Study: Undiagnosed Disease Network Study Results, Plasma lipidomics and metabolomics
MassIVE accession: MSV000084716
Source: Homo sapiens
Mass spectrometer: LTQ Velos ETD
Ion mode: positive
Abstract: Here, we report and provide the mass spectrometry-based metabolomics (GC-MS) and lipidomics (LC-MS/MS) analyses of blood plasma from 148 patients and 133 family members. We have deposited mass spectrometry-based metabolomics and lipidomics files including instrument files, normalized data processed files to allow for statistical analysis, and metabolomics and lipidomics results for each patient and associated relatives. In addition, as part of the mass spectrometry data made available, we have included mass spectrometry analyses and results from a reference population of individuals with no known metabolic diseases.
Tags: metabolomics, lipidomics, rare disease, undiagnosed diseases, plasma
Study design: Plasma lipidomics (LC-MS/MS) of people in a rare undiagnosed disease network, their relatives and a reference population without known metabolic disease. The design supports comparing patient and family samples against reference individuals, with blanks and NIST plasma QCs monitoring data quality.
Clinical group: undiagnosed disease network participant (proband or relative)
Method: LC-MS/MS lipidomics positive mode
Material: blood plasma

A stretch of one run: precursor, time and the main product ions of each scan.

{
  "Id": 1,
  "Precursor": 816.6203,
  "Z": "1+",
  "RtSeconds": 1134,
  "m_z": [796.6664, 758.5469, 755.5647, 688.2291, 676.6551, 675.5114, 674.2474, 631.4799, 503.2566, 502.4344, 389.3444, 353.1659, 339.1603, 184.1225],
  "abundance": [246, 9999, 212, 151, 474, 4521, 217, 3078, 125, 472, 278, 256, 167, 821]
}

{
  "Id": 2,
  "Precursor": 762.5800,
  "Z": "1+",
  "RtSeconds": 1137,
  "m_z": [762.5833, 188.0817, 187.0814, 186.0778, 185.0770, 184.0734, 127.0043, 124.9999],
  "abundance": [102, 170, 1022, 4716, 4543, 9999, 122, 345]
}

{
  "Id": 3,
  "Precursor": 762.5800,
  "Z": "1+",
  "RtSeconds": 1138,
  "m_z": [504.2902, 499.3999, 188.1586, 187.0076, 186.0374, 185.0252, 184.0349],
  "abundance": [101, 106, 280, 1186, 5331, 4646, 9999]
}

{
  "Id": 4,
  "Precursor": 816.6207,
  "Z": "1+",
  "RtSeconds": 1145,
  "m_z": [799.5920, 798.8090, 784.6036, 780.9277, 758.5828, 757.5714, 697.2960, 675.6218, 674.9410, 671.6483, 633.5560, 631.5632, 505.3598, 504.2977, 502.2940, 478.3373, 341.2817, 184.0817],
  "abundance": [494, 270, 143, 133, 9999, 620, 116, 2978, 1145, 128, 115, 3960, 233, 168, 574, 126, 116, 463]
}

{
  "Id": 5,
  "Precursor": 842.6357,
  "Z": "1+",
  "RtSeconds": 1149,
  "m_z": [784.5497, 783.4550, 782.5114, 701.3240, 659.5049, 657.5858, 656.4891, 655.6772, 560.2246, 556.3707, 502.3653, 184.0273],
  "abundance": [9999, 9457, 433, 243, 1942, 1510, 197, 208, 102, 103, 167, 1126]
}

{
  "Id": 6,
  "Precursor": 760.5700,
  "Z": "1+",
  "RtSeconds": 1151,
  "m_z": [497.3746, 186.0120, 185.0023, 184.0069],
  "abundance": [124, 1122, 2646, 9999]
}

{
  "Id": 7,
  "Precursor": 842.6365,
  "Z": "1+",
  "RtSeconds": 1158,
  "m_z": [824.5856, 822.7047, 784.5510, 783.4164, 777.7037, 701.4926, 671.3975, 659.4889, 657.5836, 656.5343, 655.8821, 600.3504, 538.5554, 504.4251, 502.2722, 184.0690],
  "abundance": [133, 106, 7265, 9999, 106, 261, 119, 1334, 2250, 220, 156, 176, 128, 139, 115, 157]
}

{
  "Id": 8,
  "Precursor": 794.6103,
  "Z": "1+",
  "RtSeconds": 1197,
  "m_z": [735.4376, 611.4922, 508.3540, 184.8730, 184.0245],
  "abundance": [9999, 2286, 102, 161, 7397]
}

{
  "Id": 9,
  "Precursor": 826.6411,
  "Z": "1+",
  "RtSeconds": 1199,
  "m_z": [808.7678, 796.5023, 794.6524, 793.4589, 783.5772, 777.6029, 768.5417, 767.4142, 765.7262, 741.6480, 674.6387, 643.4802, 641.5396, 603.6199, 520.3828, 490.2162, 462.4144, 184.0750],
  "abundance": [1276, 878, 1878, 848, 764, 871, 3686, 9999, 689, 1235, 661, 676, 1914, 4184, 756, 1665, 1070, 1597]
}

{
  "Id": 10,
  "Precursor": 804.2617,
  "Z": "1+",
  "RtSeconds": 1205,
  "m_z": [755.1003, 754.1868, 533.0543, 459.0718, 385.0370, 371.0141, 355.0130, 311.0341, 237.0089, 206.9806],
  "abundance": [9999, 1007, 487, 169, 139, 134, 173, 318, 2544, 184]
}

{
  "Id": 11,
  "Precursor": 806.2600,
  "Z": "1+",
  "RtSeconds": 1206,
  "m_z": [623.5027, 313.0952, 312.0988, 311.0978, 239.0759, 238.0799, 237.0794, 225.0484, 223.0637, 207.0697, 184.0731, 163.0605, 146.9815],
  "abundance": [313, 278, 206, 524, 2644, 2697, 9999, 109, 256, 144, 499, 311, 152]
}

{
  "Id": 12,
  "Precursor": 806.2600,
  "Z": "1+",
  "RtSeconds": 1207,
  "m_z": [757.0912, 756.1912, 747.3907, 623.5617, 535.0987, 534.0913, 385.1687, 311.0638, 238.9598, 238.0085, 237.0013, 206.9828],
  "abundance": [9999, 1406, 873, 186, 265, 132, 128, 142, 643, 529, 1706, 123]
}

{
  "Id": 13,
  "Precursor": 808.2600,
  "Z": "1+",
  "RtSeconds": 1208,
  "m_z": [625.4943, 624.5092, 357.0629, 314.0994, 313.0953, 312.0991, 311.0972, 241.0723, 240.0769, 239.0761, 238.0801, 237.0796, 225.0596, 223.0638, 184.0732, 163.0604, 146.9819, 124.9996],
  "abundance": [147, 402, 156, 131, 529, 342, 495, 431, 1296, 7162, 5034, 9999, 176, 395, 3501, 458, 265, 140]
}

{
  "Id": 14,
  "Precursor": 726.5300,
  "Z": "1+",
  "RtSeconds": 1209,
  "m_z": [708.6118, 707.5690, 585.5467, 390.3898, 366.2799, 365.2788, 364.2948, 363.2996, 362.3203, 361.2954, 337.2689, 269.2902, 268.3217, 266.2895, 203.2497],
  "abundance": [2632, 1172, 201, 496, 4455, 9999, 8637, 2019, 3235, 2082, 136, 115, 111, 355, 120]
}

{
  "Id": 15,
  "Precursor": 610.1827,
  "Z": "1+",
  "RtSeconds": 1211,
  "m_z": [489.0558, 418.9957, 415.0373, 400.9848, 355.0703, 344.9770, 339.0391, 326.9660, 299.0620, 285.0100, 281.0515, 266.9992, 239.0953, 225.0432, 221.0846, 167.0556, 149.0450, 147.0657],
  "abundance": [214, 519, 1095, 1898, 9999, 471, 153, 384, 1529, 2732, 2250, 1412, 1073, 241, 3464, 206, 1770, 532]
}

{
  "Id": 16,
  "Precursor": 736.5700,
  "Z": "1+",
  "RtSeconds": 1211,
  "m_z": [497.3766, 479.4845, 186.0375, 185.0476, 184.0372],
  "abundance": [117, 132, 1116, 2851, 9999]
}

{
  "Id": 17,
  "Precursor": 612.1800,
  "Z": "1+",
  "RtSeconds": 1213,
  "m_z": [417.0352, 402.9830, 357.0678, 356.0708, 355.0703, 301.0594, 299.0619, 287.0072, 286.0099, 285.0097, 283.0488, 281.0514, 266.9993, 239.0951, 223.0808, 222.0852, 221.0846, 149.0450],
  "abundance": [1544, 1794, 9999, 4619, 6684, 1114, 1249, 1295, 898, 1961, 1312, 1810, 1067, 1152, 1277, 1099, 3735, 2391]
}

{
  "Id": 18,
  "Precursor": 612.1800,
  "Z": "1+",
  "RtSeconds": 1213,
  "m_z": [595.0462, 579.0197, 417.0014, 373.0141, 372.0410, 371.0574, 356.9887, 355.9958, 354.9738, 282.9920, 282.0346, 280.9736, 268.9909, 266.9190, 223.0207, 221.9713, 220.9936],
  "abundance": [344, 742, 179, 498, 174, 221, 9999, 3772, 5566, 438, 157, 392, 121, 133, 212, 150, 313]
}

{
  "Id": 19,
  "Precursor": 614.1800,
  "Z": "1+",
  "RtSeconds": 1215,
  "m_z": [419.0320, 404.9803, 402.9812, 359.0656, 358.0678, 357.0674, 356.0710, 355.0705, 301.0591, 287.0063, 286.0095, 283.0484, 268.9956, 223.0808, 222.0851, 221.0844, 151.0417, 149.0449],
  "abundance": [1208, 1598, 1200, 6337, 4350, 9999, 2285, 1970, 1150, 1992, 875, 2041, 1001, 2345, 1369, 2248, 882, 1937]
}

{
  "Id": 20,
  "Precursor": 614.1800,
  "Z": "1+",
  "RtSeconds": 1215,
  "m_z": [597.0872, 581.0959, 580.2460, 417.9601, 375.0175, 373.0720, 358.9936, 358.0181, 357.0070, 356.0347, 355.0202, 284.0212, 283.0453, 282.0710, 281.0934, 268.9285, 223.0388, 220.9973],
  "abundance": [605, 913, 185, 198, 411, 478, 7153, 5644, 9999, 2500, 2190, 194, 794, 242, 283, 187, 391, 303]
}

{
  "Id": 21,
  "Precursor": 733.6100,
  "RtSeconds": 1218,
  "m_z": [186.0775, 185.0768, 184.0731, 124.9997],
  "abundance": [1023, 2639, 9999, 190]
}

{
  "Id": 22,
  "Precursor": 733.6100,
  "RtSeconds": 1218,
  "m_z": [715.5511, 609.4718, 186.1171, 185.0465, 184.0123],
  "abundance": [1460, 435, 972, 2842, 9999]
}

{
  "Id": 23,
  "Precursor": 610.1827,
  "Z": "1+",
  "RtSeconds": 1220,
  "m_z": [489.0562, 418.9951, 415.0368, 400.9846, 355.0700, 344.9772, 341.0169, 326.9653, 299.0616, 285.0098, 281.0512, 266.9990, 239.0951, 225.0431, 221.0844, 167.0558, 149.0449, 147.0657],
  "abundance": [291, 386, 1075, 1460, 9999, 369, 139, 260, 1339, 1958, 1886, 985, 895, 208, 3056, 188, 1467, 370]
}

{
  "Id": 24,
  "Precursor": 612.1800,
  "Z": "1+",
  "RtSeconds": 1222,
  "m_z": [417.0338, 402.9822, 357.0679, 356.0702, 355.0699, 301.0583, 299.0617, 287.0063, 286.0103, 285.0096, 283.0483, 281.0513, 268.9954, 266.9991, 239.0950, 223.0805, 221.0845, 149.0447],
  "abundance": [1196, 2861, 9999, 3659, 6762, 1180, 1612, 2951, 1291, 3413, 1899, 2143, 1191, 1877, 1832, 1791, 5385, 3488]
}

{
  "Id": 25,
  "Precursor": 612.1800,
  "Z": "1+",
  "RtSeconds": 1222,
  "m_z": [595.1965, 594.5667, 579.1385, 417.0064, 373.0601, 371.1258, 356.9998, 356.0095, 355.0190, 299.0942, 285.0503, 282.9830, 282.0881, 281.0053, 268.9713, 268.0774, 223.1220, 221.0343],
  "abundance": [182, 101, 842, 112, 490, 126, 9999, 3925, 5424, 120, 107, 367, 288, 435, 120, 206, 207, 564]
}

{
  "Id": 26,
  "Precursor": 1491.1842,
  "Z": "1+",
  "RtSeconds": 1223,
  "m_z": [1431.9689, 943.5031, 942.4995, 914.5310, 884.4771, 863.6490, 774.4933, 760.5090, 745.6271, 731.5343, 730.6899, 713.5807],
  "abundance": [215, 9999, 363, 181, 165, 170, 916, 9130, 363, 6098, 188, 244]
}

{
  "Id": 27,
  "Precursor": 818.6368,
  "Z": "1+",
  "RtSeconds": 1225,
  "m_z": [800.8500, 784.5965, 761.5225, 760.6168, 759.5669, 758.4192, 744.4201, 690.2245, 687.8154, 677.5209, 671.5076, 552.3294, 526.3123, 504.4863, 499.2834, 458.3408, 184.0495],
  "abundance": [166, 270, 176, 9999, 1057, 173, 111, 304, 112, 319, 103, 226, 186, 166, 113, 107, 1271]
}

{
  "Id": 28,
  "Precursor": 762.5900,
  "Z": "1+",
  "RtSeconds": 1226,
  "m_z": [505.3419, 498.3414, 496.3439, 186.0146, 185.0256, 184.0264],
  "abundance": [101, 105, 107, 1087, 3012, 9999]
}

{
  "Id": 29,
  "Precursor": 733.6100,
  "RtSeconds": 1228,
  "m_z": [715.5528, 185.9866, 185.0198, 184.0033],
  "abundance": [1870, 1302, 3344, 9999]
}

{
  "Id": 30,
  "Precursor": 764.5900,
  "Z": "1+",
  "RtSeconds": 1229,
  "m_z": [188.0823, 187.0813, 186.0777, 185.0770, 184.0733, 127.0039, 124.9998, 98.9840],
  "abundance": [157, 1016, 4526, 4399, 9999, 124, 459, 103]
}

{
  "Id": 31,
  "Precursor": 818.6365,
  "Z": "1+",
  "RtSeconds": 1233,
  "m_z": [760.5331, 759.5602, 690.0244, 677.9881, 677.1556, 676.1119, 666.0754, 635.5947, 633.5930, 552.2664, 527.1943, 526.2777, 508.2892, 507.3766, 506.3749, 505.3608, 504.3777, 183.9991],
  "abundance": [9555, 7187, 509, 490, 6869, 3884, 1493, 947, 2464, 1498, 867, 2096, 436, 1319, 1509, 1459, 2790, 9999]
}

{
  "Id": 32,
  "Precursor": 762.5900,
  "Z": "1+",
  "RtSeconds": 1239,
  "m_z": [744.5020, 497.3848, 385.2330, 378.1884, 186.0937, 184.9826, 183.9793],
  "abundance": [270, 117, 262, 1001, 1050, 2834, 9999]
}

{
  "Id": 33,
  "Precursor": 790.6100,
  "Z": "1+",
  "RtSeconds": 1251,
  "m_z": [188.0830, 187.0814, 186.0778, 185.0770, 184.0734, 127.0040, 124.9997],
  "abundance": [135, 816, 3982, 4077, 9999, 103, 386]
}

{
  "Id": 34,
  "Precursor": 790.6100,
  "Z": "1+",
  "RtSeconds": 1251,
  "m_z": [527.4534, 526.3912, 187.0165, 186.0526, 185.0471, 184.0354],
  "abundance": [133, 150, 796, 3342, 4648, 9999]
}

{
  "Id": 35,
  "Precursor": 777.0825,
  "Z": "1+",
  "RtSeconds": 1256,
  "m_z": [759.4465, 758.4561, 681.5190, 652.5538, 635.5252, 630.5653, 503.0105, 446.3705, 431.1413, 429.3540, 418.4098, 416.2477, 390.2342, 387.2167, 239.1226, 185.9984, 184.9705, 183.9796],
  "abundance": [171, 1971, 200, 477, 123, 131, 185, 124, 120, 161, 370, 1210, 9999, 3610, 217, 655, 1907, 6118]
}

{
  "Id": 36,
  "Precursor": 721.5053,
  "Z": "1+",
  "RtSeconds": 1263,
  "m_z": [703.4990, 663.3183, 661.5397, 660.6163, 643.6109, 631.5158, 597.5754, 596.6404, 591.3721, 580.5645, 522.3484, 431.2871, 415.4521, 392.4063, 317.2288, 282.2357, 280.3201, 184.1143],
  "abundance": [774, 1728, 676, 1542, 1161, 1810, 1302, 1521, 377, 995, 437, 511, 561, 515, 374, 939, 2954, 9999]
}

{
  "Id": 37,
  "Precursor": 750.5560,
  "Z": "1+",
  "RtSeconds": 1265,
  "m_z": [626.5233, 625.5040, 607.3879, 604.5370, 603.5353, 387.2893, 364.2633, 361.2724, 186.0779, 185.0770, 184.0733, 159.1728, 146.9818, 124.9998],
  "abundance": [660, 211, 104, 387, 162, 495, 135, 248, 630, 2167, 9999, 106, 1598, 311]
}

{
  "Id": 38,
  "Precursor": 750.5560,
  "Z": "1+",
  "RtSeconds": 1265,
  "m_z": [750.5557, 732.5303, 707.4434, 706.3210, 663.3459, 626.4380, 625.4573, 609.5089, 604.4905, 603.4616, 392.2348, 390.1705, 387.2819, 364.2782, 361.1625, 186.0319, 184.9568, 183.9805],
  "abundance": [1173, 1218, 1006, 693, 1656, 9999, 6938, 513, 418, 401, 652, 3171, 1227, 3125, 1014, 430, 1522, 7900]
}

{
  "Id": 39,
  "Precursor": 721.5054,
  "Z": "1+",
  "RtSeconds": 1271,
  "m_z": [187.0807, 186.0777, 185.0769, 184.0733, 124.9999],
  "abundance": [106, 1632, 2734, 9999, 382]
}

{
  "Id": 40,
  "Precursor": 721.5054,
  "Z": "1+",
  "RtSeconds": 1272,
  "m_z": [703.4954, 687.4492, 661.3224, 647.4946, 597.6491, 580.6428, 519.3978, 482.3423, 481.3096, 480.4186, 479.5109, 478.6534, 463.4900, 296.3492, 186.0157, 185.0432, 184.0650],
  "abundance": [129, 120, 216, 140, 439, 125, 101, 125, 261, 998, 473, 118, 141, 120, 1307, 3208, 9999]
}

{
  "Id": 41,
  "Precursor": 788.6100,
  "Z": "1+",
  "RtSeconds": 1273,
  "m_z": [745.4400, 525.3827, 504.1902, 439.2163, 185.9932, 184.9738, 183.9923],
  "abundance": [107, 149, 214, 124, 620, 2048, 9999]
}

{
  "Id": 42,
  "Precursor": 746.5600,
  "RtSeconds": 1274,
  "m_z": [728.6639, 727.6857, 605.5209, 604.5714, 603.5167, 184.9902, 184.0322],
  "abundance": [626, 113, 9999, 1537, 842, 702, 5356]
}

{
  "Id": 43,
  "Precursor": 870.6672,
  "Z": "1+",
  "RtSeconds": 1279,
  "m_z": [774.7141, 764.2540, 733.8948, 669.8754, 644.6743, 586.3875, 565.3364, 523.6697, 522.5590, 462.9308, 330.0985, 290.8893, 184.0733, 167.8936, 133.9968],
  "abundance": [717, 752, 701, 645, 567, 647, 572, 561, 594, 666, 524, 568, 9999, 502, 694]
}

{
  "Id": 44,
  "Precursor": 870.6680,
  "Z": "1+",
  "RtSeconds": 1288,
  "m_z": [852.6053, 834.8893, 827.6127, 824.6047, 813.6957, 812.6443, 811.5974, 810.6230, 721.7364, 687.6384, 685.5408, 574.6894, 563.5521, 514.4213, 506.3450, 490.3808, 464.5078, 462.3953],
  "abundance": [266, 155, 286, 440, 364, 9999, 2815, 338, 330, 232, 625, 255, 377, 170, 142, 1105, 176, 161]
}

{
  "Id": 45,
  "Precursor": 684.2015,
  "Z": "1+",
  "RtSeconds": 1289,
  "m_z": [475.0032, 429.0887, 418.9952, 400.9846, 359.0287, 355.0701, 341.0178, 299.0617, 285.0098, 281.0513, 266.9991, 239.0952, 225.0430, 223.0637, 221.0844, 207.0324, 149.0449, 147.0656],
  "abundance": [878, 4294, 485, 1648, 6982, 6894, 9999, 1157, 1710, 1926, 952, 1409, 2815, 674, 4497, 878, 2995, 834]
}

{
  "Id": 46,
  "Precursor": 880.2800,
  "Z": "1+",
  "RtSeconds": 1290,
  "m_z": [313.0958, 312.0988, 311.0981, 281.0525, 239.0760, 238.0800, 237.0795, 225.0444, 223.0637, 207.0692, 163.0605],
  "abundance": [207, 194, 550, 134, 2269, 2580, 9999, 129, 397, 206, 401]
}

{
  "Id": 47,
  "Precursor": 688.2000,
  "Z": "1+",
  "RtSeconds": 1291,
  "m_z": [433.0855, 432.0863, 431.0856, 363.0241, 362.0265, 361.0262, 360.0298, 359.0593, 358.0679, 357.0676, 345.0135, 344.0159, 343.0157, 342.0180, 341.0179, 223.0809, 221.0842, 149.0450],
  "abundance": [2678, 2462, 3235, 2837, 2851, 6679, 2397, 2717, 2622, 6274, 3108, 3747, 9999, 3254, 2871, 3034, 3410, 3689]
}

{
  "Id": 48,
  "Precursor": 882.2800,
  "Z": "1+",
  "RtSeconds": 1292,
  "m_z": [313.0956, 312.1005, 311.0978, 241.0722, 240.0771, 239.0760, 238.0803, 237.0795, 225.0554, 224.0650, 223.0643, 221.0854, 209.0645, 208.0686, 207.0683, 165.0575, 163.0606, 149.0457],
  "abundance": [413, 281, 423, 354, 1068, 5820, 4277, 9999, 229, 202, 423, 115, 140, 132, 264, 125, 487, 120]
}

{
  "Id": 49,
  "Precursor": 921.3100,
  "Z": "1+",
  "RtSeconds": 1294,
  "m_z": [904.7134, 903.9486, 903.3118, 862.7963, 861.7695, 860.7497, 836.5766, 835.6152, 818.6074, 785.6381, 777.4564, 738.5495, 737.7804, 696.8972, 686.5917, 490.2166, 311.2730, 310.3119],
  "abundance": [1109, 493, 651, 362, 1252, 1015, 4423, 9999, 387, 510, 377, 627, 366, 425, 371, 395, 886, 365]
}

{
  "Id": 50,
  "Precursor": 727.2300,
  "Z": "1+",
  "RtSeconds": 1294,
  "m_z": [710.5090, 709.5964, 708.4982, 698.7181, 691.8192, 667.6519, 602.6108, 585.6629, 561.5477, 544.4910, 538.5446, 482.4993, 447.4617, 392.4138, 391.2303, 390.3416, 364.2648, 336.0826],
  "abundance": [2622, 9999, 1904, 4004, 1909, 3838, 1483, 2152, 1680, 2505, 1647, 1590, 1661, 1639, 2104, 3144, 8232, 3012]
}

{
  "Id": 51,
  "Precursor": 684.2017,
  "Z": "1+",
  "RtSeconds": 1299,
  "m_z": [475.0030, 429.0885, 418.9958, 400.9844, 359.0286, 355.0700, 341.0176, 299.0618, 285.0098, 281.0511, 266.9991, 239.0951, 225.0429, 223.0638, 221.0844, 207.0323, 149.0448, 147.0656],
  "abundance": [790, 4296, 431, 1711, 7377, 7045, 9999, 1191, 1892, 1869, 979, 1384, 2871, 622, 4853, 969, 3164, 751]
}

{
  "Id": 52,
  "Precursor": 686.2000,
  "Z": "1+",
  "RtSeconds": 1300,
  "m_z": [431.0868, 429.0880, 402.9841, 361.0260, 360.0292, 359.0287, 357.0674, 356.0710, 355.0706, 343.0157, 342.0175, 341.0175, 285.0094, 239.0952, 225.0429, 223.0786, 221.0845, 149.0449],
  "abundance": [4384, 2253, 2326, 6650, 3110, 6943, 6742, 3376, 5717, 9999, 4736, 8691, 1949, 2023, 4116, 2141, 6650, 4702]
}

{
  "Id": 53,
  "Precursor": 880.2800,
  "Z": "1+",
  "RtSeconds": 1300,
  "m_z": [813.7680, 415.2299, 414.8369, 394.9097, 313.0966, 312.0987, 311.0993, 303.8218, 239.0757, 238.0801, 237.0795, 223.0643, 217.9424, 207.0690, 163.0604, 131.9992, 124.1342],
  "abundance": [109, 128, 114, 104, 218, 215, 438, 129, 1977, 2505, 9999, 330, 107, 208, 386, 124, 119]
}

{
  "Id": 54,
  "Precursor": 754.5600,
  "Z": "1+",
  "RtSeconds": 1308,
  "m_z": [736.5336, 735.6510, 613.4363, 394.2498, 393.2772, 392.2513, 363.2405, 362.2413, 361.2333, 295.3010, 294.2171],
  "abundance": [2473, 530, 335, 5424, 9999, 6616, 1592, 2546, 1632, 206, 130]
}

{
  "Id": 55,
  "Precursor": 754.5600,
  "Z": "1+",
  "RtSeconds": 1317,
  "m_z": [736.5037, 735.6113, 695.5291, 630.5375, 613.4922, 418.3431, 416.3162, 394.2245, 393.2324, 392.2469, 390.1909, 365.2430, 363.2342, 362.2224, 361.1964, 295.2740, 294.2596, 203.0954],
  "abundance": [2715, 224, 328, 130, 8481, 164, 307, 6059, 9999, 6513, 195, 117, 1501, 2705, 1446, 291, 218, 102]
}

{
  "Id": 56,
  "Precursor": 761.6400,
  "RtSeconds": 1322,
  "m_z": [743.5649, 742.5657, 185.9806, 185.0024, 184.0197],
  "abundance": [2140, 148, 1366, 3071, 9999]
}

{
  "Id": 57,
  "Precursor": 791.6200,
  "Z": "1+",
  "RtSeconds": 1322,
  "m_z": [187.0812, 186.0778, 185.0770, 184.0734, 124.9999],
  "abundance": [218, 2055, 3105, 9999, 355]
}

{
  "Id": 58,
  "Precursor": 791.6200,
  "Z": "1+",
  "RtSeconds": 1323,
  "m_z": [781.7891, 761.9360, 732.6370, 187.0967, 186.1066, 185.0236, 184.0060],
  "abundance": [135, 295, 167, 105, 1506, 3120, 9999]
}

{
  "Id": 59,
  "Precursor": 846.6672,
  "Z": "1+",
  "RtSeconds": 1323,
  "m_z": [828.5338, 817.1201, 788.5889, 787.5363, 683.7919, 661.6260, 184.1267],
  "abundance": [115, 154, 9999, 1204, 102, 1045, 183]
}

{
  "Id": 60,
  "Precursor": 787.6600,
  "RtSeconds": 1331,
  "m_z": [769.7310, 710.7499, 659.0307, 524.3915, 186.7910, 185.9964, 184.9818, 184.0239, 166.1233],
  "abundance": [2417, 135, 200, 125, 144, 569, 2578, 9999, 127]
}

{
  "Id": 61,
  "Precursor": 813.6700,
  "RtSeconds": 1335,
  "m_z": [795.7031, 794.5694, 783.2444, 753.6754, 524.3040, 186.0588, 185.0694, 184.0112],
  "abundance": [1882, 423, 126, 218, 139, 635, 2103, 9999]
}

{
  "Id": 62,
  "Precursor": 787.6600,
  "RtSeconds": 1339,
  "m_z": [769.6464, 768.6755, 186.0125, 185.0101, 184.0123],
  "abundance": [2201, 630, 812, 2578, 9999]
}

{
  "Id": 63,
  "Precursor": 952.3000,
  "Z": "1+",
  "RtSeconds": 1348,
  "m_z": [903.2369, 902.2594, 681.1868, 607.1740, 533.1080, 459.2382, 429.1637, 385.1245, 371.0896, 355.0893, 311.1207, 237.0678],
  "abundance": [9999, 1454, 856, 397, 120, 115, 105, 152, 113, 149, 288, 2021]
}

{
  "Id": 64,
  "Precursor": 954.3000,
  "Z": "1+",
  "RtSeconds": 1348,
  "m_z": [355.0703, 313.0959, 312.0996, 311.0987, 299.0625, 281.0518, 239.0763, 238.0804, 237.0798, 225.0446, 224.0650, 223.0643, 221.0847, 207.0692, 207.0325, 163.0608, 149.0451],
  "abundance": [110, 186, 215, 584, 102, 168, 1914, 2573, 9999, 174, 110, 569, 104, 303, 113, 487, 135]
}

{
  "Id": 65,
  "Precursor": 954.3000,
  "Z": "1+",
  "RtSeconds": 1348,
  "m_z": [905.1990, 904.4480, 903.5914, 683.1757, 682.1565, 681.1823, 609.1434, 608.1898, 607.1200, 311.0708, 239.0273, 238.0504, 237.0466],
  "abundance": [9999, 2807, 635, 632, 334, 207, 205, 126, 121, 236, 362, 449, 1651]
}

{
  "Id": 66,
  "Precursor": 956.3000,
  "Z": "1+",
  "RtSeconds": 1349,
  "m_z": [313.0963, 312.0994, 311.0980, 281.0514, 241.0729, 240.0769, 239.0761, 238.0800, 237.0795, 225.0600, 224.0648, 223.0638, 207.0688, 164.0628, 163.0604, 149.0448],
  "abundance": [381, 251, 492, 108, 274, 859, 5112, 4221, 9999, 290, 209, 538, 170, 102, 395, 125]
}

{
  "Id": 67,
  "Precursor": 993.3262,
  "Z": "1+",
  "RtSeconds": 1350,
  "m_z": [976.7039, 975.6824, 963.7039, 962.4151, 947.5148, 933.7642, 908.6971, 843.6677, 811.8809, 807.6208, 713.9276, 661.1547, 587.5975, 580.3467, 530.3366, 399.2658, 389.3771, 341.2497],
  "abundance": [3402, 9999, 1637, 3206, 2939, 2203, 2270, 3530, 4735, 3190, 1657, 1964, 2881, 1757, 1984, 1612, 1892, 3326]
}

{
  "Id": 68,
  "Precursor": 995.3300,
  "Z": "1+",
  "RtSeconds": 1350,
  "m_z": [986.2548, 961.1035, 952.0161, 938.0961, 935.5148, 902.7110, 881.6736, 854.5768, 837.8198, 833.6226, 821.6104, 814.7763, 808.7484, 715.6060, 703.4327, 443.9626, 417.2663, 353.3802],
  "abundance": [7872, 9999, 1927, 3955, 6845, 3798, 2556, 2533, 4535, 4337, 2580, 3931, 2366, 2650, 2730, 4011, 2725, 2664]
}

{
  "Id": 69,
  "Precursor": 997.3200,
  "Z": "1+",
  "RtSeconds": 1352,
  "m_z": [979.8146, 938.7051, 936.7984, 929.3426, 912.7038, 861.6483, 836.8687, 835.9413, 827.5451, 821.9875, 743.7874, 735.2016, 690.3046, 685.2919, 628.7053, 581.2982, 577.3591, 379.0065],
  "abundance": [2385, 3979, 1731, 3997, 9999, 5098, 1698, 1696, 1540, 1669, 1842, 2177, 2196, 1697, 1793, 2689, 1708, 2059]
}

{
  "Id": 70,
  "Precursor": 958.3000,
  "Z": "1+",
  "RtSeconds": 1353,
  "m_z": [940.6735, 939.8453, 909.1797, 908.3547, 907.3392, 705.4248, 704.4359, 703.4523, 687.1191, 686.1703, 685.1884, 611.1362, 375.1291, 374.1967, 240.0292, 239.0230, 238.0310, 237.0198],
  "abundance": [177, 183, 9999, 2459, 506, 235, 1387, 707, 287, 259, 388, 179, 237, 417, 229, 817, 502, 754]
}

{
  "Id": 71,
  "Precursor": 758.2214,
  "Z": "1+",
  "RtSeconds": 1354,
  "m_z": [475.0033, 429.0890, 415.0373, 359.0289, 355.0704, 344.9769, 341.0179, 326.9660, 299.0620, 285.0099, 281.0514, 239.0952, 225.0431, 221.0846, 207.0325, 167.0556, 149.0450, 147.0657],
  "abundance": [781, 1892, 6093, 5151, 4638, 1442, 6991, 1214, 6733, 1258, 9999, 1410, 2763, 4963, 1025, 758, 6005, 1705]
}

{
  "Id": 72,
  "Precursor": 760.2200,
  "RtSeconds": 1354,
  "m_z": [431.0866, 417.0351, 416.0375, 415.0370, 359.0288, 357.0676, 355.0703, 343.0155, 341.0178, 301.0593, 299.0618, 283.0483, 282.0518, 281.0513, 225.0431, 221.0844, 184.0733, 149.0449],
  "abundance": [2658, 5678, 2798, 4323, 3794, 3755, 4343, 3864, 5219, 3152, 6879, 4047, 3603, 9999, 2927, 5590, 6269, 6972]
}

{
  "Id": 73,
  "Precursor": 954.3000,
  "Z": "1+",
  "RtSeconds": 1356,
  "m_z": [313.0976, 312.0991, 311.0979, 299.0610, 281.0516, 239.0759, 238.0799, 237.0794, 225.0439, 223.0640, 221.0840, 207.0685, 163.0603, 149.0450],
  "abundance": [178, 185, 537, 136, 135, 1896, 2339, 9999, 106, 511, 121, 321, 373, 142]
}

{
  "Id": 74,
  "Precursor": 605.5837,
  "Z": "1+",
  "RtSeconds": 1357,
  "m_z": [588.4941, 586.4189, 570.5668, 569.6180, 568.6084, 346.3404, 300.2638, 299.2741],
  "abundance": [9999, 115, 9696, 670, 141, 7363, 356, 8359]
}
